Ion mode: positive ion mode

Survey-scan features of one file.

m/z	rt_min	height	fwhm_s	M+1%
484.467	7.83	8.2e3	3	33
518.359	7.83	5.0e3	4	30
537.351	7.84	2.7e4	3	-
167.986	7.84	4.7e3	18	-
600.399	7.84	1.5e4	3	31
494.317	7.84	8.7e3	29	-
578.418	7.85	3.0e4	4	25
363.182	7.85	2.5e4	3	23
351.226	7.85	1.1e4	3	17
345.209	7.85	4.5e3	3	-
289.250	7.85	7.1e3	3	-
766.561	7.86	1.1e4	3	-
709.489	7.87	4.4e3	7	-
559.130	7.87	2.2e4	2	44
371.098	7.87	1.2e4	2	35
355.066	7.87	9.0e3	3	33
539.349	7.87	5.5e3	3	-
165.990	7.88	1.0e4	73	-
69.994	7.88	4.3e3	23	-
90.507	7.88	4.1e4	25	-
99.512	7.88	1.2e4	24	-
279.092	7.89	2.4e4	95	-
867.541	7.89	2.1e4	34	-
91.504	7.89	1.6e4	25	-
100.510	7.89	5.4e3	22	-
766.542	7.90	8.8e3	2	-
893.556	7.90	7.8e3	35	-
140.996	7.91	1.4e4	33	-
406.264	7.91	6.1e3	52	-
488.358	7.92	3.1e4	72	-
472.361	7.93	6.6e3	20	-
100.955	7.93	6.8e3	26	-
141.983	7.94	3.4e4	25	18
98.961	7.94	1.7e4	25	-
143.959	7.94	9.8e3	24	-
217.104	7.94	8.4e3	26	-
186.981	7.94	6.2e3	24	-
478.332	7.94	4.4e3	8	28
328.321	7.94	8.6e3	3	-
236.070	7.94	5.5e3	18	-
247.167	7.94	4.2e3	14	-
354.284	7.95	6.4e3	55	24
184.985	7.96	1.5e4	24	9
604.432	7.96	4.7e3	5	-
626.402	7.96	4.5e3	3	-
428.334	7.97	7.6e3	20	29
667.559	7.97	5.8e3	3	50
538.328	7.98	3.7e4	4	23
494.587	7.98	3.6e4	3	7
473.299	7.98	1.0e4	4	24
322.346	7.98	9.0e3	4	25
516.575	7.98	4.7e3	3	-
111.020	7.98	4.6e3	28	-
536.407	7.98	1.3e4	4	-
166.105	7.98	6.3e3	22	-
882.492	7.98	5.4e3	19	-
558.394	7.99	4.6e3	2	-
796.581	7.99	4.8e3	3	-
125.986	8.01	3.0e4	1	-
332.330	8.01	1.2e4	2	-
241.885	8.01	1.0e4	2	-
366.375	8.01	8.0e3	2	-
280.096	8.01	7.6e3	21	-
382.316	8.01	6.3e3	1	-
184.072	8.01	1.8e4	52	-
389.198	8.01	9.8e3	3	-
377.241	8.01	9.7e3	3	22
334.283	8.01	6.0e3	3	-
565.331	8.01	4.6e3	5	23
496.372	8.02	3.7e4	5	22
518.356	8.02	1.8e4	5	21
760.863	8.02	1.5e4	37	7
564.339	8.02	1.3e4	4	-
562.422	8.02	8.3e3	4	34
489.361	8.02	7.9e3	74	-
520.609	8.02	6.9e3	2	-
718.549	8.02	5.0e3	11	-
748.525	8.02	4.9e3	38	-
734.567	8.03	8.2e3	21	-
665.465	8.03	7.9e3	87	-
422.301	8.03	5.8e3	5	23
882.492	8.03	5.0e3	14	-
540.535	8.03	2.2e4	3	34
538.424	8.04	4.0e4	3	25
882.483	8.04	5.1e3	3	-
718.538	8.04	4.7e3	3	-
560.406	8.04	2.0e4	6	-
343.785	8.05	4.3e3	6	-
330.280	8.06	4.5e3	3	-
104.106	8.08	7.0e3	6	-
564.437	8.08	1.5e4	4	28
718.545	8.08	4.5e3	3	-
395.219	8.09	3.5e4	3	20
586.419	8.09	1.7e4	3	24
868.544	8.09	9.4e3	34	-
561.408	8.09	6.6e3	10	-
437.192	8.09	5.2e3	21	-
702.556	8.09	2.6e4	16	-
354.194	8.09	7.5e3	2	-
393.217	8.09	6.4e3	3	23
372.290	8.09	6.1e3	7	23
767.546	8.10	9.1e3	4	-
626.394	8.10	7.2e3	15	24
734.583	8.10	5.8e3	7	-
670.421	8.11	4.5e3	15	-
236.070	8.12	6.7e3	8	-
546.391	8.13	2.8e4	3	25
713.444	8.13	5.7e3	25	-
339.286	8.13	5.6e3	3	-
581.366	8.13	3.5e4	12	27
450.290	8.13	9.6e3	66	-
327.223	8.13	5.6e3	4	-
846.531	8.13	5.3e3	7	-
701.559	8.14	4.9e4	15	-
380.208	8.14	2.0e4	4	21
568.372	8.14	1.4e4	4	39
850.552	8.14	4.8e4	6	37
754.535	8.14	4.7e4	3	30
834.593	8.14	4.3e4	3	29
265.253	8.14	4.1e4	4	19
794.590	8.14	3.2e4	3	30
808.867	8.14	2.5e4	3	5
783.074	8.14	2.5e4	2	7
725.830	8.14	2.3e4	3	7
854.563	8.14	2.3e4	3	39
836.609	8.14	2.2e4	4	35
740.528	8.14	1.7e4	4	-
339.182	8.14	1.7e4	4	18
681.576	8.14	1.6e4	3	42
856.577	8.14	1.4e4	3	30
792.581	8.14	1.3e4	3	-
742.544	8.14	1.2e4	4	26
802.532	8.14	1.1e4	3	-
700.493	8.14	1.0e4	3	-
790.558	8.14	8.6e3	3	-
780.832	8.14	8.6e3	2	-
750.534	8.14	8.1e3	26	-
783.212	8.14	8.0e3	2	-
378.207	8.14	7.6e3	5	26
793.554	8.14	6.2e3	6	-
630.445	8.14	5.7e3	3	44
764.541	8.14	5.0e3	4	-
745.477	8.14	4.7e3	3	-
305.156	8.14	4.6e3	53	-
493.312	8.15	4.9e4	53	-
449.288	8.15	4.6e4	62	-
537.340	8.15	4.2e4	19	28
405.261	8.15	3.1e4	75	-
798.539	8.15	2.7e4	21	26
413.266	8.15	1.9e4	12	24
741.531	8.15	1.5e4	7	-
876.567	8.15	1.5e4	7	42
301.075	8.15	1.0e4	12	22
848.540	8.15	8.8e3	7	33
247.241	8.15	7.4e3	3	-
816.579	8.15	6.4e3	3	29
872.540	8.15	6.3e3	6	38
283.261	8.15	6.2e3	4	-
749.516	8.15	6.2e3	4	-
820.520	8.15	5.9e3	16	43
771.494	8.15	5.0e3	6	-
337.178	8.15	4.8e3	2	-
722.507	8.15	4.5e3	27	-
804.839	8.15	4.3e3	2	-
651.566	8.15	1.1e4	3	39
898.551	8.15	4.8e3	7	33
625.391	8.16	2.2e4	13	-
220.023	8.16	4.7e3	15	-
494.316	8.18	1.1e4	23	-
236.073	8.18	6.8e3	5	-
719.627	8.19	6.0e3	4	43
512.505	8.19	5.9e3	5	-
814.633	8.19	4.3e3	15	-
236.070	8.20	7.0e3	2	16
590.453	8.20	6.0e3	5	35
762.589	8.21	2.4e4	13	-
310.309	8.21	3.3e4	4	21
194.153	8.21	1.8e4	108	-
383.203	8.22	1.3e4	23	-
354.284	8.22	7.1e3	32	-
734.565	8.22	5.7e3	35	-
284.295	8.23	3.7e4	3	17
473.299	8.23	2.0e4	3	24
451.317	8.23	1.4e4	3	26
494.564	8.23	9.7e3	4	37
166.104	8.24	6.0e3	9	-
220.026	8.26	4.5e3	5	-
136.021	8.27	6.1e3	165	-
359.240	8.29	7.6e3	67	-
336.327	8.29	1.5e4	2	20
610.577	8.29	4.4e3	4	44
425.214	8.30	1.0e4	40	23
568.428	8.30	6.5e3	3	37
406.265	8.31	7.1e3	6	-
166.102	8.31	6.4e3	4	-
340.228	8.31	5.9e3	3	-
357.137	8.34	7.7e3	74	-
372.290	8.34	5.6e3	4	21
341.302	8.37	8.1e3	3	23
236.070	8.37	7.0e3	6	-
312.090	8.37	5.9e3	4	21
236.073	8.38	6.8e3	7	-
633.149	8.39	6.0e3	2	48
149.081	8.39	5.2e3	51	-
406.269	8.40	5.9e3	6	-
472.360	8.40	4.6e3	14	-
217.107	8.40	8.0e3	3	-
247.163	8.42	4.3e3	2	-
522.597	8.43	1.1e4	4	37
217.104	8.45	8.7e3	25	-
413.269	8.45	5.8e3	4	-
663.452	8.45	1.7e4	11	-
709.506	8.45	6.6e3	15	24
776.585	8.45	4.6e3	3	-
685.433	8.46	8.5e3	13	-
236.070	8.46	6.7e3	4	-
261.130	8.47	8.4e3	56	-
737.520	8.47	5.4e3	3	51
688.534	8.48	1.7e4	4	40
693.489	8.48	8.8e3	4	39
644.507	8.50	2.0e4	4	37
649.464	8.50	1.6e4	4	34
284.297	8.51	2.2e4	2	-
332.331	8.51	1.4e4	1	-
280.095	8.51	7.8e3	19	-
366.371	8.51	5.4e3	2	-
478.334	8.51	4.9e3	2	-
236.073	8.51	6.6e3	3	-
247.167	8.51	5.1e3	13	-
561.412	8.52	3.2e4	4	30
605.438	8.52	2.7e4	3	33
600.482	8.52	2.1e4	3	36
556.456	8.52	1.9e4	4	32
229.140	8.52	1.0e4	31	-
584.485	8.52	5.6e3	4	35
517.386	8.52	2.2e4	3	29
473.360	8.52	8.8e3	4	-
512.427	8.52	7.0e3	4	29
540.462	8.53	5.5e3	4	33
125.084	8.53	2.3e4	170	-
217.104	8.57	8.2e3	14	-
261.133	8.59	8.0e3	2	-
762.596	8.59	6.3e3	7	-
413.470	8.59	1.7e4	2	-
149.023	8.59	1.3e4	5	-
429.238	8.59	6.2e3	3	29
236.070	8.61	5.8e3	3	-
754.533	8.65	2.0e4	5	39
550.626	8.65	7.2e3	5	38
831.564	8.65	5.6e3	4	-
236.070	8.66	5.4e3	9	-
301.077	8.66	4.4e3	11	-
459.304	8.67	8.8e3	3	30
220.023	8.67	6.4e3	24	14
234.040	8.67	2.1e4	68	15
732.553	8.69	2.1e4	29	40
248.055	8.69	4.6e3	27	17
229.139	8.71	7.2e3	11	-
321.314	8.75	8.5e3	3	25
236.073	8.81	4.4e3	7	-
312.325	8.83	1.0e4	4	23
220.026	8.84	5.4e3	2	-
220.023	8.86	5.3e3	4	-
441.296	8.86	4.5e3	7	29
520.508	8.88	5.1e3	8	34
229.142	8.90	6.1e3	3	-
220.026	8.93	5.1e3	3	-
220.023	8.96	4.8e3	3	-
310.314	9.00	1.1e4	3	-
393.211	9.00	1.1e4	2	-
280.098	9.00	8.4e3	2	-
382.315	9.00	5.3e3	2	-
77.042	9.00	5.1e3	2	-
167.990	9.00	4.6e3	1	-
220.026	9.01	5.2e3	3	-
139.988	9.02	6.8e3	46	-
147.931	9.02	1.6e4	68	-
149.931	9.03	1.6e4	71	-
220.023	9.04	5.1e3	4	-
733.553	9.05	4.7e3	18	41
234.040	9.05	1.6e4	25	-
229.139	9.13	5.0e3	10	-
220.023	9.14	4.8e3	10	-
229.142	9.29	5.5e3	3	-
220.023	9.31	4.7e3	6	14
229.139	9.36	5.6e3	2	-
229.142	9.38	6.2e3	3	-
220.023	9.44	4.4e3	2	-
209.203	9.50	2.3e4	2	-
332.335	9.50	1.6e4	2	-
316.932	9.50	8.0e3	2	-
280.096	9.50	6.4e3	1	-
581.364	9.51	4.7e3	22	-
279.092	9.52	8.8e3	37	-
229.142	9.52	8.7e3	4	-
234.040	9.52	1.6e4	61	-
220.026	9.52	5.2e3	13	-
149.082	9.53	4.5e3	115	-
532.405	9.55	1.8e4	4	26
220.023	9.56	4.9e3	12	-
217.104	9.56	8.3e3	48	-
782.567	9.56	6.9e3	3	-
488.357	9.57	4.3e3	29	-
236.073	9.62	4.7e3	6	-
236.070	9.64	4.5e3	3	-
166.105	9.65	6.6e3	38	-
236.070	9.76	4.8e3	5	-
229.139	9.76	7.4e3	16	-
220.026	9.78	4.9e3	5	15
236.073	9.81	4.7e3	4	-
220.023	9.81	4.9e3	6	-
220.026	9.90	4.8e3	4	-
220.026	9.97	4.3e3	3	-
236.070	9.99	5.1e3	10	-
209.202	10.00	1.8e4	2	-
332.333	10.00	1.3e4	1	-
338.345	10.00	9.4e3	2	-
141.000	10.00	8.9e3	1	-
316.931	10.00	6.5e3	3	-
280.097	10.00	6.3e3	1	-
167.992	10.00	4.5e3	2	-
236.073	10.01	6.1e3	10	14
229.139	10.01	7.9e3	19	-
532.384	10.01	5.4e3	30	32
220.023	10.05	5.0e3	12	-
109.075	10.06	5.6e3	172	-
123.091	10.07	1.3e4	142	-
220.026	10.10	4.8e3	6	-
558.485	10.14	1.3e4	4	38
518.492	10.15	8.7e3	5	37
492.472	10.15	5.9e3	2	33
532.468	10.15	5.7e3	2	39
220.023	10.18	4.8e3	13	-
429.373	10.20	2.0e4	4	-
430.377	10.20	1.1e4	5	23
217.104	10.23	1.1e4	52	-
532.382	10.23	6.0e3	8	-
261.130	10.25	8.9e3	79	-
236.070	10.27	5.9e3	3	15
532.387	10.38	4.3e3	2	-
236.073	10.39	6.8e3	8	-
532.382	10.41	4.5e3	5	30
220.026	10.47	5.9e3	5	-
370.356	10.50	2.0e4	1	14
280.097	10.50	7.1e3	2	-
111.091	10.51	1.0e4	7	10
150.103	10.51	5.8e3	7	-
97.076	10.52	7.3e3	5	-
234.040	10.55	7.4e3	4	-
102.128	10.56	2.0e4	6	8
218.151	10.56	5.4e3	3	-
236.070	10.57	1.5e4	3	-
229.139	10.57	1.1e4	3	-
279.092	10.57	8.3e3	35	-
437.194	10.57	4.6e3	4	-
413.266	10.58	4.5e4	2	21
147.104	10.58	3.1e4	2	-
106.059	10.58	2.2e4	1	-
149.931	10.58	1.3e4	2	-
217.104	10.58	1.1e4	5	-
121.966	10.58	1.1e4	2	-
185.115	10.58	9.4e3	3	-
425.213	10.58	5.7e3	2	26
326.875	10.58	5.5e3	3	-
405.260	10.58	4.2e4	2	23
625.391	10.58	4.2e4	2	29
165.113	10.58	3.0e4	1	-
158.964	10.58	2.6e4	3	-
669.417	10.58	2.2e4	2	33
361.234	10.58	2.0e4	2	-
359.239	10.58	1.8e4	3	18
166.108	10.58	1.3e4	4	-
148.086	10.58	1.1e4	3	-
713.442	10.58	1.0e4	2	36
301.074	10.58	8.1e3	3	19
218.148	10.58	7.7e3	1	-
138.102	10.58	7.3e3	145	-
204.124	10.58	4.6e3	3	-
254.141	10.58	4.5e3	2	-
441.296	10.58	4.5e3	2	-
162.103	10.58	4.5e3	6	-
177.113	10.58	4.2e3	4	-
261.130	10.59	2.7e4	2	-
576.408	10.59	9.2e3	3	-
532.382	10.59	7.6e3	6	34
110.071	10.59	7.1e3	172	-
620.436	10.59	7.0e3	2	36
189.115	10.59	5.9e3	6	-
207.124	10.59	5.3e3	2	-
808.867	10.59	5.0e4	1	-
349.184	10.59	4.7e4	2	13
874.553	10.59	4.5e4	2	-
261.133	10.59	2.7e4	2	-
305.157	10.59	2.6e4	2	12
820.511	10.59	2.3e4	2	35
900.564	10.59	1.9e4	1	-
393.208	10.59	1.4e4	1	-
846.528	10.59	1.4e4	2	-
922.551	10.59	1.3e4	1	46
666.480	10.59	1.3e4	2	-
